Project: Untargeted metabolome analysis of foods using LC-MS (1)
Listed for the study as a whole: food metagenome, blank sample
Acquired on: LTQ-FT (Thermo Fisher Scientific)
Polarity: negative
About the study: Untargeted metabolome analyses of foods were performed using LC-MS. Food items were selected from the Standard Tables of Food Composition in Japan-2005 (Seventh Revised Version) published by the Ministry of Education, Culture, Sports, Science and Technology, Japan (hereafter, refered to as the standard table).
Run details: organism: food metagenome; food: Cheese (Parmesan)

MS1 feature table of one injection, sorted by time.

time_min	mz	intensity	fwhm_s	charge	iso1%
13.82	650.067	1.3e4	11	-	-
13.82	520.116	1.1e4	9	-	-
13.86	337.018	4.4e4	13	1	14
13.86	546.002	2.6e4	11	-	-
13.86	391.073	2.5e4	13	1	21
13.86	396.974	2.1e4	9	-	-
13.86	547.999	1.7e4	11	-	-
13.86	369.092	1.5e4	16	-	-
13.86	605.957	1.4e4	9	-	-
13.86	603.960	1.2e4	7	-	-
13.86	600.056	1.2e4	9	-	-
13.86	746.176	1.1e4	13	-	-
13.86	218.067	1.1e4	9	-	-
13.90	394.977	3.7e4	11	-	-
13.90	595.152	2.3e4	18	1	31
13.90	449.032	1.5e4	11	-	-
13.90	613.780	1.3e4	11	-	-
13.90	452.936	1.2e4	9	-	-
13.90	454.932	1.1e4	9	-	-
13.93	537.179	1.1e4	24	-	-
13.97	573.170	6.7e4	17	1	22
13.97	736.288	2.3e4	24	1	32
13.97	440.251	1.2e4	15	1	26
14.00	756.267	1.9e4	20	1	39
14.00	639.362	1.3e4	22	1	37
14.23	459.123	3.9e4	20	1	16
14.27	481.105	2.9e4	18	1	24
14.27	613.760	1.3e4	9	-	-
14.30	276.026	1.3e4	22	-	-
14.30	503.087	1.2e4	18	1	26
14.30	613.790	1.2e4	14	-	-
14.34	298.008	1.7e4	30	-	-
14.34	690.506	1.2e4	7	-	-
14.41	431.128	2.2e4	21	1	13
14.41	190.072	1.5e4	13	-	-
14.57	190.072	1.7e4	15	1	10
14.57	403.133	1.5e4	22	1	16
14.57	248.031	1.4e4	29	-	-
16.18	257.028	1.6e4	22	-	-
16.23	314.986	1.5e4	65	1	11
16.36	300.992	1.3e4	68	1	10
18.73	245.126	4.3e4	9	-	-
18.73	527.072	1.8e4	8	-	-
18.77	245.114	2.2e4	10	-	-
18.77	613.814	1.2e4	12	-	-
18.79	387.225	6.2e4	7	-	-
18.79	734.238	5.7e4	7	1	28
18.79	373.209	5.1e4	7	-	-
18.79	277.086	3.6e4	7	-	-
18.79	953.481	3.2e4	7	1	45
18.79	469.278	2.6e4	7	-	-
18.79	258.182	2.5e4	7	-	-
18.79	628.342	2.1e4	7	-	-
18.79	286.188	2.1e4	5	-	-
18.79	276.102	2.1e4	5	-	-
18.79	571.240	2.0e4	5	1	52
18.79	224.104	1.9e4	5	-	-
18.79	301.131	1.9e4	9	-	-
18.79	1124.128	1.8e4	18	-	-
18.79	267.146	1.8e4	7	-	-
18.79	292.104	1.8e4	12	-	-
18.79	1120.628	1.8e4	18	-	-
18.79	613.779	1.7e4	24	-	-
18.79	259.130	1.5e4	7	-	-
18.79	1127.650	1.5e4	11	-	-
18.79	1122.375	1.5e4	18	-	-
18.79	614.223	1.4e4	16	-	-
18.79	847.074	1.3e4	16	-	-
18.79	552.403	1.3e4	23	-	-
18.79	374.168	1.3e4	5	-	-
18.79	1125.886	1.3e4	18	-	-
18.79	530.258	1.1e4	5	-	-
18.79	394.574	1.1e4	16	-	-
18.79	346.162	1.1e4	11	-	-
18.82	713.273	4.4e4	7	1	27
18.82	290.088	3.4e4	9	-	-
18.82	827.304	3.1e4	5	-	-
18.82	843.105	3.1e4	16	-	-
18.82	562.955	2.8e4	16	-	-
18.82	614.744	2.7e4	14	-	-
18.82	585.215	2.5e4	7	-	-
18.82	750.210	2.5e4	14	-	-
18.82	612.651	2.4e4	16	-	-
18.82	964.836	2.4e4	16	-	-
18.82	962.256	2.3e4	16	-	-
18.82	517.721	2.3e4	14	-	-
18.82	562.076	2.3e4	14	-	-
18.82	690.514	2.3e4	14	-	-
18.82	519.215	2.1e4	16	1	31
18.82	690.501	2.0e4	7	-	-
18.82	560.326	2.0e4	16	-	-
18.82	613.792	2.0e4	16	-	-
18.82	516.977	2.0e4	14	-	-
18.82	967.429	2.0e4	18	-	-
18.82	561.200	2.0e4	14	-	-
18.82	747.096	1.9e4	16	-	-
18.82	748.650	1.9e4	16	-	-
18.82	959.691	1.9e4	16	-	-
18.82	677.026	1.9e4	11	-	-
18.82	260.078	1.6e4	8	-	-
18.82	563.837	1.5e4	14	-	-
18.82	394.135	1.5e4	9	-	-
18.82	673.227	1.5e4	14	-	-
18.82	610.572	1.5e4	16	-	-
18.82	1380.987	1.4e4	11	-	-
18.82	481.137	1.4e4	16	-	-
18.82	879.361	1.3e4	5	-	-
18.82	613.695	1.3e4	14	-	-
18.82	846.078	1.3e4	16	-	-
18.82	518.840	1.2e4	14	-	-
18.82	599.193	1.2e4	7	-	-
18.82	424.929	1.2e4	7	-	-
18.82	415.231	1.1e4	7	-	-
18.82	394.579	1.1e4	21	-	-
18.82	845.084	1.1e4	11	-	-
18.85	646.232	2.2e4	8	-	-
18.85	690.521	2.1e4	12	-	-
18.85	613.799	2.0e4	12	-	-
18.85	789.157	1.8e4	14	-	-
18.85	675.755	1.5e4	16	-	-
18.85	552.418	1.4e4	12	-	-
18.88	607.197	2.4e4	15	1	23
18.88	534.194	2.3e4	8	-	-
18.88	229.083	2.0e4	9	-	-
18.88	698.239	1.3e4	8	-	-
18.88	657.272	1.2e4	8	-	-
18.92	279.060	4.0e4	11	-	-
18.92	563.170	3.3e4	14	-	-
18.92	725.273	2.7e4	9	1	25
18.92	1013.355	2.7e4	9	1	44
18.92	594.215	1.6e4	15	-	-
18.92	482.116	1.4e4	9	-	-
18.92	430.084	1.3e4	7	-	-
18.92	647.220	1.1e4	9	-	-
18.96	805.432	3.2e4	7	1	38
18.96	405.151	2.1e4	14	-	-
18.96	704.166	1.3e4	9	-	-
18.96	917.411	1.2e4	12	-	-
19.00	220.083	1.3e4	14	-	-
19.16	348.123	2.2e4	20	1	13
19.24	292.104	2.1e4	15	1	10
19.28	740.272	4.6e4	20	1	33
19.28	776.248	3.6e4	20	1	31
19.45	292.140	2.0e4	48	1	15
19.45	254.115	1.9e4	18	1	11
19.49	547.329	3.2e4	36	1	24
19.58	573.170	1.6e4	38	1	26
19.67	973.362	1.5e4	18	1	40
19.72	288.120	1.5e4	13	1	14
19.84	190.072	1.2e4	9	-	-
19.88	358.075	4.5e4	19	1	15
19.88	503.087	1.6e4	19	1	14
19.91	700.178	5.4e4	14	1	26
19.91	672.184	3.4e4	12	1	22
19.91	437.141	2.4e4	14	1	16
19.91	722.160	2.2e4	14	1	21
19.91	678.197	1.9e4	14	1	27
19.91	756.267	1.2e4	19	1	31
19.95	453.110	2.1e4	19	1	18
19.95	190.072	1.9e4	15	1	9
19.95	381.151	1.8e4	12	1	15
19.95	644.189	1.4e4	14	1	22
19.95	694.165	1.2e4	14	1	22
19.99	403.133	2.1e4	14	1	12
19.99	694.278	1.4e4	19	1	24
19.99	489.087	1.1e4	17	1	15
20.03	330.080	2.2e4	19	1	14
20.40	776.249	3.7e4	20	1	28
20.49	765.318	6.4e4	20	1	26
20.49	787.300	1.7e4	20	1	28
20.54	805.432	3.9e4	26	1	32
20.93	544.273	2.2e4	30	1	22
21.08	694.278	1.2e4	27	1	26
21.37	292.167	1.1e4	32	1	15
21.42	288.123	4.1e4	29	1	10
21.42	613.231	2.7e4	24	1	22
21.42	324.100	1.9e4	20	1	10
21.47	342.178	2.3e4	29	1	14
21.47	378.155	1.3e4	20	1	15
22.35	829.489	2.2e4	21	1	33
22.35	865.466	2.1e4	21	1	39
22.55	384.189	1.2e4	11	1	23
22.60	517.281	3.4e4	23	1	20
22.64	437.213	1.7e4	25	1	16
22.69	451.208	5.1e4	22	1	18
22.69	387.188	3.0e4	22	1	15
22.69	473.190	2.3e4	22	1	15
22.69	384.189	1.5e4	17	1	18
22.69	831.469	1.5e4	17	1	32
22.93	476.182	2.7e4	20	1	18
22.97	347.139	4.9e4	23	1	13
23.07	577.284	4.0e4	18	1	22
23.17	320.173	2.2e4	21	1	13
23.32	415.183	2.6e4	21	1	17
23.32	866.831	1.2e4	18	2	68
23.72	215.140	1.2e4	20	1	10
23.80	637.341	3.5e4	16	1	27
23.80	292.130	1.2e4	22	1	16
23.85	274.141	5.6e4	11	1	11
23.85	760.436	1.2e4	14	1	43
24.07	845.463	2.9e4	15	1	36
24.07	474.203	1.9e4	15	1	16
24.11	343.199	5.6e4	18	1	13
24.11	281.114	2.2e4	20	1	13
24.15	245.114	3.1e4	18	1	12
24.15	265.119	1.1e4	10	1	15
24.20	783.315	2.1e4	15	1	26
24.24	1075.396	6.8e4	15	1	48
24.24	600.190	3.7e4	20	1	23
24.24	447.162	2.4e4	18	1	19
24.24	605.182	1.7e4	18	1	26
24.24	677.374	1.7e4	26	1	36
24.24	220.083	1.3e4	15	1	11
24.24	345.130	1.1e4	15	1	14
24.28	763.289	2.3e4	21	1	36
24.28	978.429	1.1e4	23	1	36
24.36	487.151	1.9e4	15	1	22
24.41	591.209	1.4e4	15	1	19
24.41	438.236	1.3e4	18	1	25
24.45	683.266	1.8e4	34	1	34
24.45	712.220	1.3e4	37	-	-
24.45	225.088	1.1e4	18	-	-
24.54	479.226	2.6e4	19	1	22
24.58	379.162	4.7e4	16	1	19
24.67	225.088	1.8e4	14	-	-
24.77	918.517	2.1e4	14	1	45
24.77	736.288	1.6e4	19	1	27
24.86	399.272	2.8e4	14	1	16
24.86	225.088	2.5e4	11	-	-
24.86	774.807	1.1e4	14	2	76
24.95	277.086	2.9e4	8	-	-
25.04	273.157	1.3e4	14	1	12
25.04	691.256	1.3e4	24	-	-
25.08	499.252	2.2e4	13	1	21
25.13	587.239	2.7e4	11	1	24
25.13	535.241	1.5e4	16	1	24
25.17	555.180	3.2e4	13	1	24
25.17	429.235	1.9e4	16	1	18
25.17	477.172	1.6e4	21	1	22
25.17	503.182	1.4e4	21	1	23
25.22	332.183	1.3e4	16	1	15
25.30	325.152	1.6e4	13	1	11
25.35	316.188	1.7e4	16	1	14
25.53	979.412	1.1e4	17	1	46
25.58	225.088	5.6e4	19	-	-
25.67	763.288	3.7e4	40	1	31
25.67	388.172	2.4e4	15	1	15
25.67	657.332	1.2e4	20	1	31
25.71	451.183	4.7e4	43	1	20
25.71	316.188	2.8e4	12	1	11
25.71	473.207	1.8e4	15	-	-
25.71	258.146	1.6e4	12	1	17
25.71	357.124	1.6e4	17	1	20
25.71	348.160	1.6e4	12	1	13
25.74	552.220	1.6e4	44	1	25
25.74	494.225	1.2e4	31	-	-
25.82	436.146	1.2e4	16	-	-
25.86	329.151	1.2e4	43	1	19
25.86	164.071	1.2e4	16	1	11
25.89	518.187	2.3e4	48	1	31
25.93	779.271	2.5e4	17	1	35
25.93	773.235	2.4e4	35	1	37
25.98	744.282	2.7e4	33	1	38
25.98	593.146	1.2e4	58	-	-
26.02	547.141	2.1e4	53	1	20
26.02	164.071	1.2e4	36	1	11
26.06	712.219	6.5e4	50	1	37
26.14	312.095	1.2e4	19	-	-
26.22	564.193	2.6e4	55	1	29
26.22	429.075	1.9e4	63	-	-
26.26	354.130	1.6e4	17	1	17
26.34	218.103	1.2e4	15	1	13
26.38	326.124	2.8e4	74	1	19
26.51	448.256	2.2e4	28	1	25
26.59	230.013	1.6e4	13	-	-
26.72	677.337	2.5e4	19	1	28
26.82	230.013	2.8e4	23	1	8
27.01	768.213	2.1e4	28	1	34
27.15	436.146	1.5e4	32	1	19
27.15	573.170	1.3e4	29	1	20
27.15	358.198	1.2e4	35	1	18
27.15	653.241	1.2e4	20	1	23
27.44	309.109	1.2e4	26	1	15
27.49	812.293	4.5e4	116	1	31
27.49	1015.373	2.2e4	20	1	43
27.59	337.152	2.2e4	26	1	15
27.73	563.247	1.4e4	19	1	24
27.86	268.130	3.5e4	13	-	-
27.86	473.165	2.2e4	23	1	22
27.94	444.198	5.8e4	23	1	16
27.94	485.225	1.3e4	25	1	22
27.98	763.288	2.8e4	18	1	31
27.98	218.103	2.5e4	25	1	11
27.98	259.130	2.2e4	47	1	10
27.98	666.346	1.7e4	20	1	30
27.98	494.225	1.4e4	23	1	21
28.15	806.330	1.4e4	18	1	36
28.19	577.299	1.5e4	18	1	32
28.37	277.119	4.1e4	14	1	14
28.41	462.199	1.4e4	22	1	21
28.46	405.251	1.4e4	20	1	22
28.56	736.288	3.2e4	17	1	27
28.65	491.182	2.3e4	20	1	20
28.70	344.194	1.7e4	20	1	12
28.75	230.013	2.6e4	23	1	8
28.95	704.328	2.4e4	15	1	29
29.23	330.203	4.6e4	22	1	14
29.27	747.400	5.4e4	13	1	26
29.27	737.371	3.9e4	13	1	25
29.27	259.166	3.4e4	25	1	12
29.36	295.093	1.3e4	24	1	16
29.45	472.241	1.9e4	16	1	17
29.50	556.273	3.9e4	16	1	25
29.50	676.268	1.5e4	14	1	28
29.55	718.352	2.3e4	16	1	33
29.59	494.189	1.2e4	19	1	24
29.64	600.336	5.7e4	16	1	24
29.64	426.236	3.0e4	11	1	21
29.68	537.193	3.0e4	27	1	19
29.68	761.350	1.5e4	14	1	32
29.68	229.156	1.2e4	16	1	12
29.82	519.267	1.7e4	18	1	23
29.86	494.225	2.8e4	18	1	22
30.12	519.340	1.5e4	17	-	-
30.17	1033.543	2.2e4	11	1	44
30.17	635.316	1.6e4	14	1	27
30.17	487.216	1.4e4	17	1	25
30.22	669.372	2.9e4	88	1	33
30.27	1057.384	4.3e4	14	1	50
30.27	302.136	1.5e4	23	1	14
30.36	454.303	1.7e4	14	1	23
30.46	309.109	1.9e4	20	1	15
30.46	711.404	1.4e4	72	-	-
30.50	550.252	1.5e4	14	1	24
30.55	587.352	2.3e4	68	1	27
30.79	387.188	1.4e4	17	1	15
30.83	449.252	1.4e4	14	1	23
30.88	350.172	4.3e4	28	1	15
30.88	1001.615	2.8e4	12	1	51
30.88	487.241	2.8e4	39	-	-
30.88	807.400	1.6e4	12	1	32
30.93	801.415	1.1e4	14	1	26
30.98	557.258	1.2e4	16	1	28
31.02	729.378	4.7e4	13	1	32
31.07	259.130	2.0e4	24	1	12
31.07	613.266	1.3e4	13	1	26
31.10	899.501	3.2e4	13	1	51
31.15	770.417	5.9e4	13	1	32
31.15	229.156	3.3e4	18	1	10
31.15	1301.718	1.2e4	10	1	65
31.15	702.359	1.1e4	13	1	33
31.24	785.836	4.4e4	14	2	77
31.24	574.183	1.1e4	43	-	-
31.24	239.997	1.1e4	11	1	14
31.28	601.320	3.1e4	14	1	27
31.28	513.315	2.1e4	14	1	23
31.38	569.294	5.4e4	50	1	25
31.38	990.489	2.6e4	13	1	50
31.42	227.140	1.6e4	27	1	12
31.46	380.183	3.7e4	16	1	19
31.46	623.232	1.1e4	16	1	31
31.55	846.509	5.0e4	13	1	36
31.63	422.193	2.6e4	34	1	20
31.63	504.283	2.0e4	18	1	27
31.68	339.167	2.8e4	26	1	16
31.76	259.130	2.2e4	10	-	-
31.80	790.336	2.6e4	16	1	32
31.80	667.271	1.3e4	13	1	23
31.89	610.309	2.9e4	13	1	30
31.89	1281.587	2.2e4	13	1	65
31.89	701.351	2.1e4	13	1	34
31.94	578.283	1.7e4	16	1	27
31.98	227.104	3.7e4	13	-	-
31.98	519.267	1.2e4	16	1	20
31.98	590.341	1.2e4	16	1	32
32.02	495.257	1.3e4	16	1	25
32.07	961.475	1.9e4	28	1	46
32.07	1057.385	1.2e4	16	1	43
32.07	672.339	1.2e4	16	1	26
32.11	534.293	6.3e4	13	1	23
32.11	754.389	2.9e4	38	1	41
32.11	455.215	2.5e4	25	1	17
32.11	409.246	1.4e4	39	1	28
32.11	484.241	1.2e4	15	1	20
32.15	227.104	4.6e4	19	-	-
32.15	316.151	2.3e4	20	1	14
32.19	726.342	2.6e4	12	1	28
32.24	388.172	2.5e4	17	1	19
32.35	547.310	3.8e4	15	1	27
32.35	574.183	2.7e4	15	1	29
32.35	519.267	1.7e4	18	1	27
32.35	491.262	1.5e4	15	1	24
32.35	613.320	1.2e4	16	1	28
32.38	847.489	3.9e4	13	1	35
32.38	642.358	3.4e4	11	1	24
32.38	791.442	3.0e4	13	1	34
32.38	623.329	2.8e4	13	1	25
32.38	407.172	1.5e4	20	1	18
32.42	578.295	1.8e4	13	1	34
32.42	293.114	1.1e4	20	1	19
